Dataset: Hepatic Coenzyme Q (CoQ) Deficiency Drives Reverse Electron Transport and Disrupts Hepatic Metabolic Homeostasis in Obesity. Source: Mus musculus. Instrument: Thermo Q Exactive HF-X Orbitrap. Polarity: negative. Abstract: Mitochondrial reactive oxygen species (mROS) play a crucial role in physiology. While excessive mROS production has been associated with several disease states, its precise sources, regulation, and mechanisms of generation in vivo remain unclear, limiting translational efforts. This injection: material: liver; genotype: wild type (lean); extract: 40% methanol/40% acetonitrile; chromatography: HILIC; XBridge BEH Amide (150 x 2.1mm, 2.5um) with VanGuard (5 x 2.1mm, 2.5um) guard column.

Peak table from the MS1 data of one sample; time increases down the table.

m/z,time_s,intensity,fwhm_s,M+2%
270.943,140,2.9e4,28,-
168.913,140,2.7e4,11,-
463.013,140,2.7e4,33,-
280.957,140,2.5e4,32,-
254.961,140,2.4e4,32,-
238.878,140,2.4e4,33,-
99.045,140,2.4e4,14,-
188.940,140,2.2e4,29,-
346.929,140,2.0e4,29,-
175.025,140,2.0e4,7,-
180.942,140,1.9e4,7,-
368.977,140,1.8e4,12,-
352.946,140,1.7e4,29,-
203.854,140,1.5e4,11,-
414.985,140,1.5e4,34,-
141.079,140,1.5e4,11,-
128.036,140,1.4e4,12,-
122.976,140,1.4e4,22,-
236.992,140,1.4e4,38,-
127.004,140,1.3e4,16,-
290.945,142,1.5e5,10,-
158.911,142,1.1e5,15,-
236.759,142,1.0e5,10,-
246.981,142,7.8e4,32,-
204.971,142,6.1e4,10,-
322.968,142,4.2e4,32,-
127.001,142,3.4e4,38,-
328.985,142,3.3e4,34,-
240.964,142,3.1e4,34,-
421.002,142,2.9e4,33,-
345.016,142,2.6e4,30,-
238.757,142,1.9e4,24,-
130.015,142,1.8e4,11,-
310.935,142,1.5e4,27,-
255.012,142,1.5e4,12,-
194.991,142,1.4e4,12,-
428.112,143,8.1e4,14,30
286.974,143,3.3e4,29,-
162.960,143,1.8e4,12,-
373.078,143,1.5e4,8,-
